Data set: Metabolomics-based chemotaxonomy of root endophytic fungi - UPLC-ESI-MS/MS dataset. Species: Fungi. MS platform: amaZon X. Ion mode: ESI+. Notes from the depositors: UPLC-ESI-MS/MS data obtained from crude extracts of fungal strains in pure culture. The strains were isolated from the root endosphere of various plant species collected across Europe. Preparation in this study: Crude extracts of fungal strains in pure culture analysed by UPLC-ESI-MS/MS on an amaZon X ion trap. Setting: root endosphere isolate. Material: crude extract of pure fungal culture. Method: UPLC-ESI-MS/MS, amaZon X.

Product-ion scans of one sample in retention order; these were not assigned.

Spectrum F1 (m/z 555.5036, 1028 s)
239.1277	17%
261.1304	16%
270.2668	51%
300.9291	16%
327.0615	25%
327.9412	17%
371.2329	100%
386.8343	17%
489.0924	22%
511.3618	39%
512.1942	61%
519.3657	20%
537.3199	50%
537.6833	20%
538.3204	27%
539.0043	19%
539.2914	48%
546.2109	17%

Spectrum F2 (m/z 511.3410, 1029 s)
256.1750	32%
281.2631	28%
283.2094	84%
284.0587	23%
313.1613	16%
327.1593	100%
343.7886	13%
377.4402	32%
413.3964	13%
439.2644	25%
442.7684	28%
449.2438	17%
465.2487	19%
467.1970	33%
492.4386	25%
493.1520	19%
494.2453	21%
495.2870	20%

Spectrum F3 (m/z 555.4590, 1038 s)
266.1056	28%
277.2094	25%
298.2231	23%
310.9593	35%
327.0508	100%
371.1147	66%
489.2407	20%
509.2100	23%
510.2150	25%
511.1870	42%
513.3430	34%
519.4135	51%
526.2717	27%
537.0602	25%
537.2402	55%
538.4855	71%
539.0057	20%
539.4080	73%

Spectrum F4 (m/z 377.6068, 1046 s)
183.0849	8%
195.1254	9%
197.1282	6%
213.1040	9%
223.1030	6%
237.1669	12%
251.1378	42%
252.1245	8%
253.1430	23%
265.1519	7%
269.1663	15%
283.2101	23%
293.1777	100%
294.1664	19%
297.1584	17%
307.2009	18%
311.1599	9%
335.2422	9%

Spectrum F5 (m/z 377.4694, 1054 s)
157.0391	13%
171.0201	9%
183.1765	10%
195.0219	8%
225.1517	8%
227.1047	10%
237.0986	10%
240.1471	9%
251.1023	54%
252.1785	14%
253.0989	30%
283.1654	27%
293.1854	100%
294.1714	15%
297.2260	9%
307.1722	25%
335.2708	15%
345.2717	7%

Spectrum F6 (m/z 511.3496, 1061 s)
175.9281	29%
256.2390	39%
283.1329	87%
296.8029	27%
306.8272	32%
311.3036	31%
327.1119	72%
361.1570	36%
377.2648	100%
379.2802	26%
427.3343	22%
450.4595	21%
465.2325	36%
467.2491	74%
475.1999	29%
493.1617	72%
494.5139	32%
495.2823	75%

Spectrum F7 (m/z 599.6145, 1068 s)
311.2059	48%
336.3655	50%
337.8038	51%
343.2097	48%
448.7100	72%
502.3247	52%
525.4388	55%
543.3015	59%
554.9554	52%
555.2180	100%
566.2717	56%
574.9595	46%
575.6826	61%
579.8177	78%
580.3042	74%
581.3689	66%
582.4521	62%
589.7415	48%

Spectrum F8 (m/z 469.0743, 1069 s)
283.0455	23%
327.1439	20%
328.2003	29%
337.1696	35%
339.1178	82%
341.1494	27%
385.2043	33%
399.2964	23%
400.1934	18%
405.2706	27%
412.2422	20%
423.3180	19%
433.7809	24%
434.2605	19%
449.2054	19%
451.2825	25%
461.2502	17%
467.1502	100%

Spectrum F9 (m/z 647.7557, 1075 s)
235.0099	10%
291.0419	11%
329.1511	14%
330.1370	7%
347.1458	14%
348.1587	4%
385.2179	31%
386.2495	9%
441.2866	100%
442.2575	25%
443.2489	3%
479.1805	4%
535.2697	7%
536.3201	4%
591.3519	43%
592.3660	10%

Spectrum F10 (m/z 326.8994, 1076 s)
133.0524	9%
175.0222	5%
184.1683	5%
186.1966	100%
187.1931	30%
210.0220	8%
225.0530	9%
226.9767	6%
236.9282	7%
238.0560	7%
258.1470	5%
264.0618	5%
265.0217	6%
271.1059	11%
278.1007	18%
281.2733	7%
289.1473	5%
292.0922	8%

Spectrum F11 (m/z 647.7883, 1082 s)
216.9568	4%
235.0030	11%
291.0732	19%
329.1052	12%
347.1550	13%
367.1344	7%
385.2006	27%
386.2448	10%
403.2870	6%
441.2849	100%
442.2360	16%
479.1958	4%
559.1781	3%
579.0866	3%
591.3608	36%
592.2678	16%
593.1257	4%
630.2351	3%

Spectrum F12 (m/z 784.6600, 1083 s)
241.1154	47%
338.1682	41%
454.0541	55%
535.0220	71%
543.8982	63%
626.4290	51%
684.4931	56%
686.3328	41%
723.4896	43%
737.1922	100%
760.1164	47%
761.4783	42%
763.9251	56%
765.4395	40%
766.5280	67%
767.4524	55%
773.1949	56%
782.7162	46%
